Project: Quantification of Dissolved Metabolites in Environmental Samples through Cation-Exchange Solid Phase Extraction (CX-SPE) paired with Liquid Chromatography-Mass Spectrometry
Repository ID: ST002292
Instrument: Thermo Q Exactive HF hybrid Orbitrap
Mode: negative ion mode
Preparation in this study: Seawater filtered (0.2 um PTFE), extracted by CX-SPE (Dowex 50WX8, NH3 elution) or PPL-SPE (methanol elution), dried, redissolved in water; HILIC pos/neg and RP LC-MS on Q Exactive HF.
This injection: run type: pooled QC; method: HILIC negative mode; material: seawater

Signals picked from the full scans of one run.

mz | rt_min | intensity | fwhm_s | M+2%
167.836 | 6.44 | 6.5e4 | 12 | -
221.154 | 6.44 | 4.9e4 | 18 | -
167.053 | 6.46 | 1.3e5 | 17 | -
61.116 | 6.47 | 1.7e5 | 21 | -
189.981 | 6.47 | 6.5e4 | 6 | -
182.993 | 6.49 | 3.4e5 | 24 | -
119.034 | 6.49 | 1.2e5 | 15 | -
212.134 | 6.49 | 5.9e4 | 9 | -
284.980 | 6.50 | 5.9e4 | 27 | -
228.070 | 6.50 | 5.1e4 | 34 | -
113.060 | 6.50 | 4.9e4 | 11 | -
61.017 | 6.52 | 2.2e5 | 10 | -
122.035 | 6.52 | 1.9e5 | 11 | -
101.060 | 6.52 | 1.5e5 | 148 | -
61.998 | 6.52 | 7.5e4 | 35 | -
238.128 | 6.52 | 7.1e4 | 93 | -
109.051 | 6.52 | 4.4e4 | 4 | -
94.962 | 6.52 | 4.1e4 | 11 | -
170.082 | 6.52 | 3.9e4 | 49 | -
258.044 | 6.55 | 7.5e4 | 19 | -
199.007 | 6.55 | 4.0e4 | 19 | -
167.053 | 6.57 | 1.1e5 | 4 | -
115.014 | 6.60 | 1.1e5 | 12 | -
202.029 | 6.60 | 7.5e4 | 15 | -
161.045 | 6.61 | 1.1e5 | 23 | -
211.007 | 6.61 | 4.4e4 | 18 | -
61.003 | 6.65 | 8.3e4 | 8 | -
61.004 | 6.65 | 4.5e4 | 23 | -
197.999 | 6.66 | 2.0e5 | 16 | -
226.010 | 6.66 | 4.5e4 | 79 | -
328.046 | 6.68 | 2.8e5 | 20 | -
61.116 | 6.68 | 1.6e5 | 8 | -
167.053 | 6.69 | 1.2e5 | 24 | -
137.046 | 6.69 | 4.4e4 | 27 | -
114.935 | 6.71 | 3.2e5 | 10 | -
203.009 | 6.71 | 4.0e4 | 8 | -
116.034 | 6.72 | 1.8e5 | 19 | -
215.128 | 6.76 | 7.4e4 | 10 | -
212.015 | 6.76 | 4.5e4 | 14 | -
107.060 | 6.77 | 5.4e4 | 14 | -
61.017 | 6.79 | 2.8e5 | 9 | -
211.912 | 6.79 | 6.6e4 | 16 | -
94.931 | 6.79 | 4.6e4 | 16 | -
212.235 | 6.79 | 4.3e4 | 17 | -
237.089 | 6.80 | 4.8e4 | 5 | -
215.093 | 6.80 | 4.5e4 | 47 | -
61.017 | 6.82 | 1.8e5 | 8 | -
184.109 | 6.82 | 6.3e4 | 116 | -
105.045 | 6.83 | 2.8e5 | 4 | -
173.083 | 6.83 | 1.4e5 | 30 | -
187.097 | 6.83 | 4.8e4 | 9 | -
162.030 | 6.83 | 4.8e4 | 9 | -
194.994 | 6.85 | 2.5e5 | 22 | -
61.036 | 6.85 | 6.6e4 | 12 | -
171.947 | 6.85 | 4.2e4 | 13 | -
131.035 | 6.87 | 3.1e5 | 8 | -
89.013 | 6.87 | 9.1e4 | 7 | -
110.071 | 6.87 | 6.7e4 | 37 | -
227.053 | 6.87 | 5.6e4 | 9 | -
230.105 | 6.87 | 4.9e4 | 9 | -
123.019 | 6.87 | 4.4e4 | 5 | -
93.018 | 6.87 | 4.2e4 | 14 | -
61.027 | 6.88 | 6.4e4 | 32 | -
185.045 | 6.88 | 5.5e4 | 47 | -
94.997 | 6.90 | 4.4e4 | 18 | -
139.014 | 6.90 | 4.3e4 | 20 | -
195.495 | 6.91 | 6.2e4 | 25 | -
312.172 | 6.91 | 5.1e4 | 26 | -
68.024 | 6.91 | 4.2e4 | 8 | -
148.043 | 6.93 | 7.0e4 | 11 | -
378.146 | 6.93 | 6.6e4 | 29 | -
61.116 | 6.94 | 1.7e5 | 22 | -
123.067 | 6.94 | 9.6e4 | 10 | -
94.962 | 6.94 | 4.4e4 | 29 | -
255.026 | 6.94 | 4.2e4 | 11 | -
203.489 | 6.96 | 1.7e5 | 19 | -
168.058 | 6.96 | 1.2e5 | 220 | -
164.035 | 6.96 | 8.3e4 | 50 | -
191.093 | 6.96 | 6.5e4 | 32 | -
115.029 | 6.96 | 4.4e4 | 15 | -
114.935 | 6.98 | 3.1e5 | 117 | -
212.132 | 6.98 | 7.0e4 | 53 | -
140.985 | 6.99 | 1.7e5 | 113 | -
420.170 | 6.99 | 6.0e4 | 56 | -
178.054 | 6.99 | 5.1e4 | 56 | -
114.019 | 7.01 | 2.3e5 | 20 | -
190.001 | 7.01 | 8.9e4 | 8 | -
199.097 | 7.02 | 5.5e4 | 129 | -
421.170 | 7.02 | 4.1e4 | 37 | -
167.053 | 7.05 | 1.2e5 | 6 | -
212.018 | 7.05 | 8.1e4 | 39 | -
194.501 | 7.05 | 5.0e4 | 13 | -
106.980 | 7.05 | 4.5e4 | 14 | -
170.101 | 7.07 | 6.2e4 | 71 | -
93.045 | 7.07 | 4.8e4 | 18 | -
242.013 | 7.08 | 1.0e5 | 13 | -
230.029 | 7.08 | 5.0e4 | 13 | -
82.960 | 7.08 | 4.0e4 | 25 | -
241.218 | 7.08 | 3.9e4 | 47 | -
122.035 | 7.10 | 3.3e5 | 10 | -
66.009 | 7.10 | 2.8e5 | 10 | -
108.019 | 7.10 | 1.8e5 | 10 | -
190.073 | 7.10 | 1.3e5 | 10 | -
69.008 | 7.10 | 1.2e5 | 8 | -
123.067 | 7.10 | 1.1e5 | 8 | -
160.051 | 7.10 | 1.0e5 | 21 | -
174.078 | 7.10 | 9.9e4 | 14 | -
160.062 | 7.10 | 9.8e4 | 6 | -
76.987 | 7.10 | 9.1e4 | 12 | -
117.045 | 7.10 | 7.0e4 | 7 | -
142.040 | 7.10 | 7.0e4 | 26 | -
109.051 | 7.10 | 6.7e4 | 7 | -
133.059 | 7.10 | 6.7e4 | 21 | -
79.029 | 7.10 | 6.5e4 | 20 | -
199.073 | 7.10 | 6.1e4 | 13 | -
176.082 | 7.10 | 5.7e4 | 33 | -
243.100 | 7.10 | 5.6e4 | 25 | -
122.071 | 7.10 | 5.5e4 | 22 | -
200.057 | 7.10 | 5.4e4 | 18 | -
188.093 | 7.10 | 5.3e4 | 29 | -
227.052 | 7.10 | 5.1e4 | 30 | -
193.073 | 7.10 | 5.1e4 | 14 | -
94.004 | 7.10 | 4.8e4 | 19 | -
199.062 | 7.10 | 4.7e4 | 26 | -
146.054 | 7.10 | 4.4e4 | 19 | -
199.007 | 7.12 | 4.0e4 | 12 | -
130.086 | 7.13 | 3.0e5 | 12 | -
61.017 | 7.13 | 1.4e5 | 8 | -
144.066 | 7.13 | 8.8e4 | 14 | -
136.991 | 7.13 | 8.4e4 | 139 | -
61.036 | 7.13 | 7.6e4 | 10 | -
152.002 | 7.13 | 5.6e4 | 13 | -
158.046 | 7.13 | 5.5e4 | 36 | -
90.009 | 7.15 | 1.6e5 | 7 | -
63.991 | 7.15 | 1.0e5 | 7 | -
89.013 | 7.15 | 9.9e4 | 7 | -
149.060 | 7.15 | 7.4e4 | 36 | -
179.057 | 7.15 | 5.0e4 | 24 | -
94.039 | 7.15 | 4.8e4 | 15 | -
94.962 | 7.15 | 4.7e4 | 22 | -
366.035 | 7.15 | 4.6e4 | 71 | -
115.029 | 7.15 | 4.4e4 | 11 | -
107.037 | 7.15 | 4.3e4 | 6 | -
152.986 | 7.16 | 3.1e5 | 10 | -
61.001 | 7.16 | 2.7e5 | 5 | -
313.931 | 7.16 | 6.7e4 | 49 | -
61.027 | 7.16 | 6.6e4 | 19 | -
144.029 | 7.16 | 5.1e4 | 12 | -
131.083 | 7.18 | 1.5e5 | 11 | -
130.050 | 7.18 | 5.4e4 | 34 | -
310.130 | 7.19 | 4.0e4 | 61 | -
184.001 | 7.21 | 1.2e5 | 18 | -
300.980 | 7.21 | 1.0e5 | 5 | -
193.050 | 7.23 | 1.8e5 | 23 | -
134.059 | 7.23 | 4.9e4 | 8 | -
138.027 | 7.23 | 4.7e4 | 13 | -
93.033 | 7.24 | 3.3e5 | 16 | -
146.045 | 7.24 | 1.8e5 | 37 | -
136.936 | 7.24 | 4.5e4 | 42 | -
172.970 | 7.24 | 4.2e4 | 15 | -
94.029 | 7.26 | 1.1e5 | 22 | -
312.012 | 7.26 | 6.0e4 | 70 | -
93.972 | 7.26 | 5.6e4 | 17 | -
312.028 | 7.26 | 4.1e4 | 17 | -
288.909 | 7.27 | 8.5e4 | 41 | -
167.053 | 7.29 | 1.2e5 | 19 | -
194.012 | 7.29 | 6.0e4 | 14 | -
95.984 | 7.29 | 5.5e4 | 33 | -
94.996 | 7.30 | 4.8e4 | 26 | -
379.138 | 7.30 | 4.1e4 | 34 | -
123.067 | 7.32 | 8.9e4 | 4 | -
104.024 | 7.32 | 8.3e4 | 4 | -
212.131 | 7.32 | 6.1e4 | 18 | -
201.113 | 7.33 | 1.0e5 | 24 | -
61.017 | 7.33 | 1.0e5 | 10 | -
116.958 | 7.33 | 4.5e4 | 14 | -
61.116 | 7.35 | 1.6e5 | 12 | -
100.052 | 7.37 | 5.3e4 | 11 | -
125.899 | 7.37 | 3.9e4 | 37 | -
123.970 | 7.38 | 2.6e5 | 11 | -
286.912 | 7.38 | 1.7e5 | 52 | -
95.975 | 7.38 | 1.6e5 | 32 | -
210.932 | 7.38 | 1.6e5 | 70 | -
119.034 | 7.38 | 1.1e5 | 22 | -
194.973 | 7.38 | 1.1e5 | 10 | -
384.080 | 7.38 | 7.2e4 | 10 | -
61.017 | 7.40 | 1.9e5 | 13 | -
61.002 | 7.40 | 1.8e5 | 6 | -
292.104 | 7.40 | 8.8e4 | 58 | -
61.001 | 7.43 | 1.8e5 | 6 | -
109.991 | 7.43 | 1.6e5 | 20 | -
61.027 | 7.43 | 8.9e4 | 12 | -
94.962 | 7.43 | 4.8e4 | 22 | -
173.990 | 7.43 | 4.0e4 | 14 | -
142.040 | 7.44 | 4.5e4 | 5 | -
115.029 | 7.44 | 4.4e4 | 6 | -
137.046 | 7.44 | 4.2e4 | 7 | -
79.956 | 7.46 | 2.4e5 | 7 | -
174.961 | 7.46 | 5.0e4 | 37 | -
167.053 | 7.47 | 1.3e5 | 6 | -
